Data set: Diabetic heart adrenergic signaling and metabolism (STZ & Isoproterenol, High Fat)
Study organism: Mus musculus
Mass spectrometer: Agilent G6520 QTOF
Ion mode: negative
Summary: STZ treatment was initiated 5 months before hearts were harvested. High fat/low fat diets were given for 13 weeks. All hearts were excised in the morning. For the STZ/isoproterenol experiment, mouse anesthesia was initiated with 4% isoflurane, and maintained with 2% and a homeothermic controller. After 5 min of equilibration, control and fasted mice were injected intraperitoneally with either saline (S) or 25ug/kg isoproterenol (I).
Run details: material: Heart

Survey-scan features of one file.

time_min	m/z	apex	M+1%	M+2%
26.48	645.329	2.5e3	-	-
26.48	609.326	2.1e3	-	-
26.48	665.314	2.1e3	-	-
26.48	739.349	1.9e3	-	-
26.48	621.319	1.8e3	-	-
26.48	651.330	1.8e3	-	-
26.48	687.336	1.8e3	-	-
26.48	592.300	1.8e3	-	-
26.48	659.327	1.8e3	-	-
26.48	679.336	1.7e3	-	-
26.48	707.334	1.6e3	72	-
26.48	705.329	1.6e3	-	-
26.48	620.307	1.6e3	-	-
26.48	543.273	1.5e3	-	-
26.48	631.313	1.4e3	-	-
26.50	661.342	4.1e3	-	-
26.50	501.244	2.7e3	-	-
26.50	663.329	2.7e3	-	-
26.50	515.260	2.6e3	-	-
26.50	475.277	2.6e3	-	-
26.50	682.322	2.5e3	-	-
26.50	662.332	2.2e3	-	-
26.50	738.337	2.1e3	-	-
26.50	685.326	2.1e3	-	-
26.50	513.266	1.8e3	-	-
26.50	659.319	1.8e3	-	-
26.50	660.325	1.6e3	-	-
26.50	690.328	1.5e3	-	-
26.50	402.167	1.4e3	-	-
26.52	607.354	5.1e3	-	-
26.52	617.321	4.3e3	50	55
26.52	715.342	2.3e3	-	-
26.52	725.340	2.2e3	-	-
26.52	529.268	2.0e3	-	-
26.52	717.352	2.0e3	-	-
26.52	769.340	1.8e3	-	-
26.52	714.334	1.8e3	-	-
26.52	630.301	1.7e3	-	-
26.52	669.335	1.6e3	-	-
26.52	639.307	1.6e3	-	-
26.52	693.329	1.6e3	-	-
26.52	703.330	1.5e3	-	-
26.52	629.315	1.5e3	-	-
26.52	638.317	1.4e3	-	-
26.52	658.314	1.4e3	-	-
26.52	653.328	1.4e3	-	-
26.53	643.334	4.7e3	49	-
26.53	416.248	3.1e3	-	-
26.53	698.326	2.5e3	-	-
26.53	739.339	2.5e3	-	-
26.53	683.322	2.3e3	-	-
26.53	681.330	2.1e3	-	-
26.53	656.317	2.1e3	-	-
26.53	691.335	2.1e3	-	-
26.53	657.317	2.0e3	-	-
26.53	710.322	1.9e3	-	-
26.53	684.317	1.9e3	-	-
26.53	725.351	1.9e3	-	-
26.53	655.317	1.9e3	-	-
26.53	565.296	1.9e3	-	-
26.53	530.281	1.7e3	-	-
26.53	517.264	1.7e3	-	-
26.53	703.341	1.6e3	-	-
26.53	721.335	1.5e3	-	-
26.53	801.364	1.4e3	-	-
26.55	753.348	3.7e3	56	-
26.55	671.313	2.8e3	57	-
26.55	711.322	2.7e3	68	72
26.55	674.337	2.5e3	-	-
26.55	783.369	1.9e3	-	-
26.55	741.344	1.8e3	-	-
26.55	470.233	1.7e3	-	-
26.55	658.322	1.7e3	-	-
26.55	771.362	1.6e3	-	-
26.55	692.323	1.5e3	-	-
26.55	742.357	1.5e3	-	-
26.55	716.359	1.5e3	-	-
26.55	600.304	1.5e3	-	-
26.55	761.363	1.4e3	72	-
26.57	699.351	5.9e3	50	52
26.57	503.255	3.2e3	-	-
26.57	755.361	3.1e3	58	59
26.57	459.285	3.0e3	-	-
26.57	637.329	2.9e3	-	-
26.57	423.254	2.0e3	-	-
26.57	736.336	1.9e3	-	-
26.57	477.265	1.8e3	-	-
26.57	789.341	1.8e3	-	-
26.57	625.326	1.6e3	-	-
26.57	491.254	1.6e3	-	-
26.57	743.350	1.6e3	-	-
26.57	837.384	1.6e3	55	75
26.57	751.337	1.5e3	-	-
26.57	781.373	1.5e3	-	-
26.57	676.328	1.5e3	-	-
26.57	871.403	1.5e3	-	-
26.57	460.261	1.4e3	-	-
26.58	461.255	5.6e3	-	-
26.58	697.322	3.8e3	-	-
26.58	727.331	3.6e3	56	-
26.58	709.326	3.0e3	-	-
26.58	619.319	2.3e3	-	-
26.58	767.339	1.8e3	-	-
26.58	740.347	1.7e3	-	-
26.58	751.329	1.5e3	-	-
26.58	768.348	1.5e3	-	-
26.60	275.204	4.0e3	-	-
26.60	811.384	1.9e3	-	-
26.60	274.037	1.6e3	-	-
26.60	827.387	1.6e3	-	-
26.60	909.405	1.6e3	53	74
26.60	795.354	1.4e3	-	-
26.62	487.261	6.9e3	37	-
26.62	673.336	5.1e3	-	-
26.62	791.361	2.6e3	-	-
26.62	789.327	2.4e3	-	-
26.62	847.393	1.8e3	-	-
26.62	763.323	1.8e3	62	-
26.62	504.276	1.6e3	-	-
26.62	901.408	1.5e3	-	-
26.62	444.220	1.5e3	-	-
26.62	796.368	1.4e3	-	-
26.63	247.029	2.9e3	-	-
26.63	729.335	2.6e3	-	-
26.63	791.349	2.5e3	60	82
26.63	765.332	2.2e3	-	-
26.63	490.273	2.0e3	-	-
26.63	406.225	1.5e3	-	-
26.65	407.260	7.8e3	34	-
26.65	675.334	2.7e3	-	-
26.65	735.337	2.7e3	-	-
26.65	501.248	2.4e3	-	-
26.65	505.253	1.7e3	-	-
26.66	581.341	4.8e3	41	-
26.66	489.258	4.2e3	-	-
26.66	591.309	3.0e3	-	-
26.66	849.375	1.6e3	-	-
26.66	965.415	1.5e3	-	-
26.66	883.389	1.5e3	-	-
26.68	390.233	3.3e3	-	-
26.68	737.336	2.2e3	-	-
26.68	450.280	1.7e3	-	-
26.70	433.274	1.3e4	32	-
26.70	447.253	4.5e3	-	-
26.70	463.258	2.8e3	-	-
26.70	491.251	1.9e3	-	-
26.71	449.268	4.2e3	-	-
26.71	476.303	2.3e3	-	-
26.73	441.103	6.2e3	-	-
26.73	435.259	3.3e3	-	-
26.73	501.243	2.5e3	39	-
26.73	369.101	2.0e3	-	-
26.73	339.016	1.8e3	-	-
26.73	274.039	1.5e3	-	-
26.73	419.241	1.5e3	-	-
26.73	233.033	1.4e3	-	-
26.73	402.126	1.4e3	-	-
26.75	242.162	2.1e3	-	-
26.75	505.259	1.6e3	-	-
26.76	455.111	6.5e3	31	41
26.76	402.991	3.9e3	23	40
26.76	401.128	3.4e3	-	-
26.76	174.048	1.9e3	-	-
26.76	513.265	1.5e3	-	-
26.78	442.107	2.3e3	-	-
26.78	230.972	2.3e3	-	-
26.78	637.321	1.7e3	-	-
26.78	365.206	1.5e3	-	-
26.80	211.067	8.3e4	17	5
26.80	93.028	5.3e4	8	-
26.80	271.085	3.6e4	20	6
26.80	59.009	3.1e4	-	-
26.80	325.015	2.2e4	23	40
26.80	289.041	1.6e4	25	-
26.80	679.188	3.3e3	57	61
26.80	247.031	2.5e3	-	-
26.80	563.093	1.8e3	-	-
26.80	278.138	1.4e3	-	-
26.81	157.113	4.0e3	-	-
26.81	465.258	1.5e3	-	-
26.83	637.178	2.0e3	44	-
26.83	599.208	1.7e3	-	-
26.83	337.882	1.5e3	-	-
26.85	249.019	1.5e3	-	-
26.86	399.034	3.2e3	32	53
26.86	475.272	1.8e3	-	-
26.86	309.087	1.8e3	-	-
26.86	404.211	1.4e3	-	-
26.88	110.992	1.4e3	-	-
26.90	463.257	2.5e3	-	-
26.91	171.127	4.0e3	-	-
26.91	280.966	3.5e3	-	-
26.93	248.958	5.8e3	-	-
26.93	247.029	3.2e3	-	-
26.93	268.886	1.7e3	-	-
26.98	233.031	1.5e3	-	-
27.00	285.082	2.2e4	26	11
27.00	330.960	4.7e3	-	-
27.00	394.956	1.9e3	-	-
27.05	444.951	4.0e3	-	-
27.05	408.258	1.5e3	-	-
27.06	380.957	8.0e3	11	-
27.10	327.006	1.5e3	-	-
27.11	519.085	1.7e4	40	52
27.11	199.156	2.3e3	-	-
27.13	430.952	8.0e3	12	-
27.13	494.945	3.8e3	-	-
27.13	649.179	1.7e3	-	-
27.13	523.082	1.5e3	-	-
27.15	345.066	1.4e3	-	-
27.18	383.049	1.4e3	-	-
27.20	480.948	4.0e3	-	-
27.20	544.940	1.9e3	-	-
27.21	501.244	1.5e3	-	-
27.28	359.100	3.7e3	-	-
27.28	233.029	1.7e3	-	-
27.28	177.029	1.6e3	-	-
27.29	265.133	1.0e4	15	-
27.29	366.869	1.5e3	-	-
27.31	579.052	1.8e3	46	-
27.33	593.101	1.6e3	-	-
27.34	543.075	3.4e3	51	50
27.34	467.124	1.7e3	-	-
27.36	227.187	6.5e3	18	-
27.36	327.006	1.6e3	-	-
27.38	405.135	1.1e5	32	12
27.38	441.111	9.8e4	32	43
27.38	427.117	2.9e3	42	18
27.41	311.098	1.5e3	-	-
27.43	465.259	1.6e3	-	-
27.43	390.239	1.5e3	-	-
27.44	279.145	1.5e3	-	-
27.46	241.203	4.5e3	-	-
27.46	713.154	2.8e3	-	-
27.48	241.204	4.4e3	-	-
27.48	311.151	3.6e3	27	-
27.48	176.886	1.7e3	-	-
27.51	714.157	1.7e3	-	-
27.53	465.104	3.3e3	-	-
27.53	715.153	1.9e3	49	-
27.53	330.961	1.5e3	-	-
27.56	421.206	1.3e4	24	-
27.58	293.162	4.9e3	21	-
27.63	325.167	4.5e3	-	-
27.66	255.218	3.3e4	18	-
27.66	274.866	1.4e3	-	-
27.68	249.024	1.4e3	-	-
27.71	257.910	1.9e3	-	-
27.71	337.187	1.5e3	-	-
27.71	227.187	1.4e3	-	-
27.74	307.178	2.0e3	-	-
27.76	517.125	2.6e3	44	-
27.76	249.022	1.4e3	-	-
27.78	479.152	5.2e3	37	22
27.78	515.127	5.0e3	-	-
27.81	390.233	1.4e3	-	-
27.83	339.181	2.2e3	22	-
27.83	516.129	2.2e3	-	-
27.88	269.232	3.3e3	-	-
27.93	321.191	1.5e3	-	-
27.97	519.086	1.6e3	-	-
27.99	233.031	2.0e3	-	-
28.02	489.260	1.6e3	-	-
28.12	285.078	1.7e3	-	-
28.14	265.132	1.8e3	-	-
28.16	635.324	1.4e3	-	-
28.17	283.248	3.5e4	21	-
28.17	437.268	1.7e3	-	-
28.22	257.909	1.8e3	-	-
28.22	465.261	1.5e3	49	-
28.36	367.224	3.2e3	-	-
28.36	280.968	1.6e3	-	-
28.39	601.206	3.1e3	-	-
28.41	369.222	1.4e3	-	-
28.42	635.179	2.1e4	47	53
28.44	331.250	1.5e4	27	8
28.46	599.204	1.4e4	51	-
28.46	391.268	9.1e3	31	-
28.47	257.911	1.7e3	-	-
28.56	287.896	2.0e3	-	-
28.65	177.029	1.4e3	-	-
28.70	659.168	2.5e3	-	-
28.70	176.888	1.4e3	-	-
28.75	695.145	1.4e3	-	-
28.79	257.910	1.7e3	-	-
28.79	271.084	1.7e3	-	-
29.07	233.029	2.2e3	-	-
29.14	249.023	1.7e3	-	-
29.20	465.105	1.9e3	-	-
29.38	232.979	1.9e3	-	-
29.43	247.032	3.0e3	-	-
29.48	329.270	1.1e4	-	-
29.52	159.834	1.5e3	-	-
29.53	330.273	3.0e3	-	-
29.53	367.224	1.6e3	-	-
29.57	389.289	8.3e3	32	-
29.65	430.953	1.6e3	-	-
29.67	380.957	1.4e3	-	-
29.72	465.105	1.8e3	-	-
29.73	433.273	1.7e3	-	-
29.75	259.906	1.4e3	-	-
29.85	794.279	1.5e3	-	-
29.90	830.254	2.2e3	-	-
29.91	465.106	1.7e3	45	-
29.98	177.029	1.5e3	-	-
30.00	793.276	2.5e3	-	-
30.00	831.250	2.1e3	-	-
30.03	599.203	1.7e3	-	-
30.05	829.251	2.9e3	-	-
30.06	285.082	2.0e3	27	-
30.54	249.023	1.8e3	-	-
30.56	232.981	2.2e3	-	-
30.68	285.084	1.8e3	-	-
30.71	257.909	1.7e3	-	-
30.94	177.030	1.7e3	-	-
30.94	176.885	1.6e3	-	-
31.06	177.027	1.4e3	-	-
31.13	406.138	1.9e3	-	-
31.26	465.105	1.6e3	-	-
31.59	257.909	1.5e3	-	-
31.71	807.956	1.8e3	-	-
31.72	284.251	1.6e3	-	-
31.77	289.040	2.5e3	-	-
31.85	465.108	1.7e3	-	-
31.92	177.030	1.5e3	-	-
31.97	233.027	2.4e3	-	-
31.99	214.901	1.4e3	-	-
32.02	232.983	2.4e3	-	-
32.04	406.138	2.0e3	-	-
32.07	442.116	1.7e3	-	-
32.25	465.108	1.7e3	-	-
32.29	196.892	1.5e3	-	-
32.57	176.887	1.5e3	-	-
32.60	249.023	1.8e3	-	-
32.68	233.030	2.5e3	-	-
32.77	198.942	1.5e3	-	-
32.77	174.943	1.4e3	-	-
32.82	257.909	1.8e3	-	-
32.82	465.105	1.5e3	47	24
32.85	249.022	1.8e3	-	-
32.85	176.886	1.6e3	-	-
32.88	177.030	1.6e3	-	-
33.15	232.986	2.0e3	-	-
33.25	262.990	1.7e3	-	-
33.33	262.994	1.5e3	-	-
33.38	177.031	1.6e3	-	-
33.45	176.885	1.5e3	-	-
33.61	262.993	1.6e3	-	-
33.63	177.029	1.5e3	-	-
33.71	176.885	1.5e3	-	-
33.79	249.024	1.9e3	-	-
33.86	195.894	1.5e3	-	-
33.88	465.103	1.5e3	49	-
34.08	389.289	1.4e3	-	-
34.13	233.028	1.8e3	-	-
34.28	262.994	1.5e3	-	-
34.44	465.111	1.7e3	-	-
34.74	233.027	1.8e3	-	-
34.81	465.106	1.4e3	-	-
34.91	196.891	1.6e3	-	-
